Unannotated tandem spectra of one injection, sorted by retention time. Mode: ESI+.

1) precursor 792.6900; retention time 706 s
mz          norm. int.
-----------------------
792.6957    10000
513.4359    2581
226.9518    2551
216.9233    2544
511.4262    2131
158.9653    1725
130.1590    1599
90.9765     1383
352.8989    550
512.4247    404
385.1830    330
514.4429    307
677.8588    281
286.9614    273
362.9285    260

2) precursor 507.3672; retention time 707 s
mz          norm. int.
-----------------------
507.3665    10000
371.1630    4558
90.9768     2280
372.1655    1687
218.9206    696
107.9668    672
82.9453     662
89.0598     646
158.9636    642
226.9521    598
133.0864    400
186.8172    368
341.3675    351

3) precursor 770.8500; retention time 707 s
mz          norm. int.
-----------------------
226.9516    10000
158.9641    4771
90.9766     3391
362.9253    1952
430.9138    1105
210.1852    994
227.9553    513
294.9382    327

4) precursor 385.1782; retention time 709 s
mz          norm. int.
-----------------------
385.1787    10000
107.9664    4275
90.9765     1230
80.9480     983
181.9502    782
339.3395    646
175.9536    637
285.9276    629
212.9146    598
295.8197    545

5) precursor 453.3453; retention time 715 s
mz          norm. int.
-----------------------
453.3459    10000
385.1785    3069
371.1633    2401
413.2100    1615
413.2675    1586
90.9768     1423
386.1812    1240
80.9480     949
158.9647    413
216.9232    375
82.9450     329
181.9487    312
372.1680    285
107.9670    277
136.9645    205
95.0858     179
221.9586    174
164.9614    171
241.8696    169
87.0038     162
92.9016     154
132.9825    150

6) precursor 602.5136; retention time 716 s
mz          norm. int.
-----------------------
602.5132    10000
320.2558    4087
321.2594    854
162.9978    167
557.5032    91

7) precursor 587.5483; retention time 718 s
mz          norm. int.
-----------------------
587.5490    10000
87.0442     295
313.2360    147
565.8837    117
90.9766     113
385.1780    70
216.9232    66
158.9637    54

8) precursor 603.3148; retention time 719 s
mz          norm. int.
-----------------------
603.3151    10000
483.3665    973
484.3696    400
321.2605    341
320.2552    319
523.3597    220
142.9389    129
239.0854    87
107.0989    67
80.0095     56

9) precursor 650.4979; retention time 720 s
mz          norm. int.
-----------------------
226.9517    10000
650.4982    7339
158.9642    7046
90.9768     4846
243.9416    4021
462.3552    3562
107.9670    3130
292.2247    1503
463.3577    1311
175.9545    1171
381.2621    1025
362.9240    914
379.9156    911
242.9257    386
311.9307    367
432.1420    276
382.2666    266
447.9061    266
300.9849    251
599.2024    242
102.0355    238
264.9649    234

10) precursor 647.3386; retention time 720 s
mz          norm. int.
-----------------------
647.3389    10000
527.3903    1226
528.3915    359
90.9766     249
283.2637    246
87.0439     211
91.9275     187
482.8855    184
551.0830    176
158.9640    175

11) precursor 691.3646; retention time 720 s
mz          norm. int.
-----------------------
691.3662    10000
226.9515    3105
216.9229    2610
158.9641    2277
90.9766     1995
571.4184    1170
352.8972    667
80.9481     665
265.9615    549
87.0441     441
129.9873    300
303.1779    292
110.8481    289
176.1242    276

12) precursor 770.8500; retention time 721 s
mz          norm. int.
-----------------------
226.9517    10000
158.9642    4956
90.9767     3833
362.9265    2217
430.9142    1124
294.9385    404
227.9552    382

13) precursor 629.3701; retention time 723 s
mz          norm. int.
-----------------------
629.3716    10000
90.9768     2517
158.9638    1965
226.9521    1396
355.0699    842
223.0639    807
91.0575     784
285.0080    726
357.0684    546
356.0707    529
369.2994    515
318.9495    471
299.0575    451
357.1445    449
612.5406    417
274.7393    406
95.0853     397
620.0984    380
286.6836    366
359.0264    360
85.0650     351

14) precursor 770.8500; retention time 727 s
mz          norm. int.
-----------------------
226.9516    10000
158.9642    4653
90.9767     3452
362.9261    1986
430.9135    1009
227.9541    430
294.9385    276
363.9303    222

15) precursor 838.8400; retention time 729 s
mz          norm. int.
-----------------------
226.9517    10000
158.9642    4402
90.9767     3140
362.9266    2603
430.9139    1862
87.0443     714
227.9548    381
294.9387    303

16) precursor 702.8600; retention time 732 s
mz          norm. int.
-----------------------
226.9516    10000
158.9641    5361
90.9767     3948
362.9265    1958
430.9135    570
294.9379    505
227.9549    443
87.0440     220

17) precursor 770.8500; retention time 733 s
mz          norm. int.
-----------------------
226.9518    10000
158.9642    4966
90.9767     3542
362.9268    2394
430.9146    1172
294.9391    449
227.9551    374

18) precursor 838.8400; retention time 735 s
mz          norm. int.
-----------------------
226.9516    10000
158.9642    3987
362.9265    2798
90.9767     2510
430.9136    1937
87.0442     640
227.9551    395
294.9389    255

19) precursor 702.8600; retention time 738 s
mz          norm. int.
-----------------------
226.9517    10000
158.9642    4844
90.9767     3679
362.9266    1909
294.9385    528
430.9141    512
227.9557    429
87.0442     210

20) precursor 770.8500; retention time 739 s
mz          norm. int.
-----------------------
226.9516    10000
158.9642    4512
90.9767     3579
362.9265    2395
430.9137    1152
294.9387    451
227.9554    410
363.9304    200

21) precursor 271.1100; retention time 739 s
mz          norm. int.
-----------------------
135.0029    10000
230.1407    7341
231.1235    3693
162.9977    3258
254.2478    1835
148.0868    651
184.8889    646
225.1097    640
91.9276     589
90.9766     544
124.0871    510
189.1135    484
149.0707    471
100.0760    461
150.0671    332
144.1085    320
153.9214    298
88.0491     296
136.0877    289

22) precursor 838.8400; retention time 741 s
mz          norm. int.
-----------------------
226.9516    10000
158.9641    3684
90.9766     2410
430.9139    2100
362.9264    2051
294.9387    486
87.0440     453
227.9563    409

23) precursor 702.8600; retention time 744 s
mz          norm. int.
-----------------------
226.9516    10000
158.9642    4841
90.9767     3562
362.9262    1946
430.9137    541
294.9382    513
227.9552    423
87.0442     258

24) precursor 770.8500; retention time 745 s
mz          norm. int.
-----------------------
226.9517    10000
158.9642    4929
90.9767     3376
362.9263    1991
430.9133    1037
227.9551    381
294.9385    337

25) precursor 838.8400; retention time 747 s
mz          norm. int.
-----------------------
226.9517    10000
158.9642    3962
362.9266    2656
90.9767     2382
430.9133    1847
294.9376    494
227.9538    389
87.0440     353

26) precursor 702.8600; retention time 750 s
mz          norm. int.
-----------------------
226.9517    10000
158.9642    4954
90.9767     3853
362.9265    1898
294.9378    571
430.9131    567
227.9551    371
87.0442     341

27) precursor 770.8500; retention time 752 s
mz          norm. int.
-----------------------
226.9517    10000
158.9642    4778
90.9767     3330
362.9263    2067
430.9140    1105
294.9376    462
227.9554    388
89.0597     261

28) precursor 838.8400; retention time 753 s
mz          norm. int.
-----------------------
226.9516    10000
158.9642    4568
90.9766     3052
362.9265    2490
430.9137    2001
227.9545    383
294.9380    370
87.0440     341
498.9008    256

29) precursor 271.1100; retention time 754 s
mz          norm. int.
-----------------------
135.0029    10000
230.1401    7494
231.1240    2838
254.2481    2584
162.9979    2314
148.0868    1163
225.1097    1141
90.9766     693
136.0062    495
124.0869    435
184.8891    404
149.0704    398
247.8462    278
114.9221    277

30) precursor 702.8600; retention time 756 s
mz          norm. int.
-----------------------
226.9517    10000
158.9642    5420
90.9767     3877
362.9266    2058
294.9385    540
430.9146    523
227.9549    436
87.0441     378

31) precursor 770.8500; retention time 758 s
mz          norm. int.
-----------------------
226.9516    10000
158.9642    5205
90.9767     3772
362.9265    2168
430.9142    1182
227.9553    371
294.9386    345

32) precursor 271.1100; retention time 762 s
mz          norm. int.
-----------------------
135.0028    10000
230.1401    7778
162.9977    2842
231.1244    2774
254.2481    1852
90.9767     670
225.1102    606
148.0868    541
230.0910    472
149.0707    434
124.0873    426
184.8885    424
189.1144    381
254.1412    354
136.0061    317

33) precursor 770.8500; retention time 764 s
mz          norm. int.
-----------------------
226.9517    10000
158.9642    4524
90.9767     3176
362.9263    2329
430.9139    1222
227.9545    436
294.9373    392

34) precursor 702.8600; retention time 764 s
mz          norm. int.
-----------------------
226.9516    10000
158.9642    4856
90.9767     3628
362.9265    2244
87.0441     579
294.9382    528
430.9142    518
227.9552    374

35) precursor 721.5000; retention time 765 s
mz          norm. int.
-----------------------
87.0441     10000
519.2633    4038
226.9515    2307
158.9641    1976
117.0913    1862
505.4004    1843
90.9765     965
648.4446    623
81.0308     566
203.1277    557
382.6876    531
706.1053    520
491.5543    477
228.9557    457

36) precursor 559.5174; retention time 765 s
mz          norm. int.
-----------------------
559.5175    10000
519.2608    4285
90.9767     322
135.0025    282
158.9647    143
162.9980    137
91.9262     118

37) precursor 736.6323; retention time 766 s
mz          norm. int.
-----------------------
736.6323    10000
455.3606    2798
457.3762    2686
458.3794    911
456.3637    805
226.9516    229
90.9767     108
158.9641    97

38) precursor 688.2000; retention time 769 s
mz          norm. int.
-----------------------
91.0574     10000
361.0264    7036
363.0232    3918
167.0556    3770
431.0884    3489
362.0285    3455
241.0935    2905
360.0286    2783
432.0858    2737
357.0692    2532
433.0861    2372
239.0950    2206
227.0403    1973
301.0589    1954
358.0690    1807
225.0431    1705
93.0541     1643
667.1002    1627
287.0074    1580
169.0526    1465
359.0267    1265
240.0962    939

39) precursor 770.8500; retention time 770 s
mz          norm. int.
-----------------------
226.9517    10000
158.9642    5308
90.9767     3745
362.9266    2272
430.9136    1209
294.9382    527
227.9552    431

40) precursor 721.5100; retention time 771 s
mz          norm. int.
-----------------------
87.0442     10000
519.2615    2220
226.9511    2208
158.9642    2130
90.9767     1929
117.0910    906
243.9411    693
228.9561    627
216.9231    616
505.3979    589
81.0313     576
476.7729    538
692.2866    527
380.2689    520
525.4778    503
400.7159    483
245.9485    476
337.1005    452
87.9126     449
289.2664    448
124.8385    439

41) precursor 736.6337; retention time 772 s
mz          norm. int.
-----------------------
736.6325    10000
226.9518    3660
158.9642    2271
455.3589    2205
457.3762    2190
90.9766     2070
243.9425    837
458.3813    819
456.3619    652
91.9258     277
362.9278    269
87.0445     238
107.9665    200
310.7350    181
571.0727    175
542.4204    174
469.7215    166
146.8752    148
138.1465    144

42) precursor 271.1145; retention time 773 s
mz          norm. int.
-----------------------
271.1148    10000
135.0027    4473
230.1402    4011
231.1227    1887
162.9975    1260
254.2478    950
149.0710    368
124.0868    312
148.0868    300
225.1092    290
136.0062    270
184.8891    237
90.9769     193
189.0458    177

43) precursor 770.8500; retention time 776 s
mz          norm. int.
-----------------------
226.9517    10000
158.9642    4585
90.9767     3372
362.9266    2163
430.9140    1198
227.9549    487
294.9375    468

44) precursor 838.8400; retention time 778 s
mz          norm. int.
-----------------------
226.9517    10000
158.9642    4387
90.9767     3027
362.9267    2411
430.9138    1903
294.9384    561
227.9557    417
87.0440     211
498.9010    202

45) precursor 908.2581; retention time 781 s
mz          norm. int.
-----------------------
226.9517    10000
91.0574     7549
158.9644    5635
299.0610    4934
359.0303    4304
167.0559    4141
239.0950    3721
355.0717    3425
90.9768     3423
361.0274    2668
429.0888    2598
225.0433    2593
357.0680    2578
431.0875    2415
356.0706    2405
300.0619    2329
301.0596    2174
285.0091    2037
360.0298    1880
240.0958    1857
227.9550    1838
362.9272    1772

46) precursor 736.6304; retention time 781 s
mz          norm. int.
-----------------------
736.6326    10000
226.9517    3228
455.3619    2539
457.3763    2234
158.9641    1929
90.9767     1642
243.9417    1014
107.9668    757
458.3809    636
456.3645    588
362.9278    178
311.9306    172
91.9243     142
259.1666    136
259.1944    130
227.9575    128
316.3832    125
87.0435     111
91.9290     106

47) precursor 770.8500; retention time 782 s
mz          norm. int.
-----------------------
226.9517    10000
158.9642    4304
90.9766     3040
362.9263    2107
430.9129    1075
227.9550    457
294.9393    417

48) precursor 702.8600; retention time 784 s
mz          norm. int.
-----------------------
226.9514    10000
158.9640    5044
90.9766     4077
362.9261    1881
294.9380    533
430.9134    501
227.9547    412

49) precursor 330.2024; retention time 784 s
mz          norm. int.
-----------------------
207.1241    10000
124.0869    7925
165.1136    7207
166.0976    2133
148.0869    1545
208.1273    1525
83.0605     959
166.1167    706
90.9767     676
125.0906    588
230.1400    569
125.0709    514
220.9347    326
167.1014    233
231.1239    215
189.1134    203

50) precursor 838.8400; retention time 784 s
mz          norm. int.
-----------------------
226.9516    10000
158.9641    3875
362.9263    2996
90.9766     2634
430.9137    2317
294.9381    634
227.9550    407
498.9012    266
363.9289    216
431.9165    203

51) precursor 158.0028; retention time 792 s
mz          norm. int.
-----------------------
125.0025    10000
106.9919    4260
97.0076     4211
128.9507    3704
146.9613    2759
135.9453    1896
153.9559    1511
125.9609    969
90.9477     901
78.9972     887
88.9685     775
107.9504    594
117.9595    495
148.0184    354
114.9714    270
108.9583    219

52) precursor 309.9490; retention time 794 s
mz          norm. int.
-----------------------
286.9319    10000
246.9053    7529
264.9156    5620
190.9149    2333
268.9211    1909
84.9598     1880
218.9099    1615
258.9368    1603
172.9051    1576
287.9299    1273
208.9254    1265
236.9205    1234
287.8902    634
309.9465    488
246.8812    456
228.8947    449
304.9433    360
75.0707     318
269.9199    312
131.9572    282
107.9909    281
97.9388     252

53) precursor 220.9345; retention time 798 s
mz          norm. int.
-----------------------
90.9767     10000
174.9850    9639
119.0492    5308
178.1227    5093
198.0009    5044
157.9742    2615
111.9683    2568
163.0390    2004
139.9634    1959
91.0543     1508
135.0441    1436
198.0187    1306
129.9786    972
175.9842    775
156.9745    697
153.9805    654
198.9778    458
84.9599     437
199.0020    430
198.9279    428
179.9908    275
175.9617    242

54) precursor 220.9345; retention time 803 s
mz          norm. int.
-----------------------
90.9767     10000
174.9850    8770
178.1228    4934
119.0492    4458
198.0008    3752
111.9683    1826
163.0391    1747
135.0442    1313
157.9738    1271
139.9635    1087
91.0542     952
198.0185    893
156.9746    601
179.9904    414
129.9790    377
175.9843    250
198.9288    232
118.0413    205

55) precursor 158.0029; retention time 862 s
mz          norm. int.
-----------------------
125.0025    10000
128.9507    4338
106.9919    4216
97.0076     4138
146.9613    3242
135.9453    2208
153.9559    1705
125.9610    1099
90.9477     956
88.9685     916
78.9972     899
107.9504    671
114.9715    308
148.0184    235
108.9582    233
89.9399     229
105.9348    207
113.9637    204

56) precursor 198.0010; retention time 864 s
mz          norm. int.
-----------------------
174.9850    10000
125.0025    6753
158.0029    4053
198.0008    3569
106.9919    2976
176.0133    2207
97.0077     1006
156.9752    747
100.0758    735
126.9553    572
175.9839    511
144.9661    452
179.9905    396
78.9973     221

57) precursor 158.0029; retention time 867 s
mz          norm. int.
-----------------------
125.0025    10000
106.9919    4207
97.0076     4170
128.9507    4070
146.9613    3032
135.9453    2013
153.9559    1522
125.9609    995
90.9477     850
78.9972     832
88.9685     778
107.9504    707
114.9715    293
148.0185    233
108.9581    201

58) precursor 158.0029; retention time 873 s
mz          norm. int.
-----------------------
125.0025    10000
106.9920    4302
97.0076     4175
128.9507    3528
146.9613    2786
135.9453    1892
153.9559    1433
125.9609    940
78.9972     803
88.9685     795
90.9477     783
107.9504    626
114.9715    234
148.0184    211

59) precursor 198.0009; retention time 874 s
mz          norm. int.
-----------------------
174.9850    10000
125.0025    9673
158.0030    5215
106.9920    4060
198.0008    3464
176.0133    3113
97.0077     1313
100.0756    687
175.9841    662
126.9554    647
156.9756    557
179.9900    442
144.9663    426
78.9973     302
133.9501    269
148.0184    223

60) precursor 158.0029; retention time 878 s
mz          norm. int.
-----------------------
125.0025    10000
106.9919    4336
97.0076     4214
128.9507    3586
146.9613    2642
135.9453    1830
153.9559    1406
125.9609    897
78.9972     853
90.9477     801
88.9685     679
107.9504    591
114.9715    252
148.0184    252

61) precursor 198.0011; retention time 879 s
mz          norm. int.
-----------------------
174.9850    10000
125.0026    8345
158.0030    4097
198.0009    3623
106.9920    3501
176.0133    2488
97.0077     1172
100.0757    745
126.9555    676
156.9759    627
175.9843    609
144.9663    385
179.9902    313
78.9971     288
133.9502    213

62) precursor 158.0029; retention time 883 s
mz          norm. int.
-----------------------
125.0025    10000
106.9920    4319
97.0076     4238
128.9507    3528
146.9613    2690
135.9453    1710
153.9559    1306
125.9610    926
78.9972     846
90.9477     749
88.9685     727
107.9504    564
148.0186    260
114.9715    242
108.9584    205

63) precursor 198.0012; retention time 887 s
mz          norm. int.
-----------------------
174.9850    10000
125.0025    7573
158.0030    4016
198.0008    3865
106.9920    3474
176.0134    2522
97.0076     1168
175.9840    658
100.0757    602
156.9754    567
126.9552    440
144.9661    422
179.9903    392
78.9975     206

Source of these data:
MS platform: Q Exactive
Sample: run type: blank; method: positive mode
Dataset: Marine DOM Hawaii K-Bay Survey
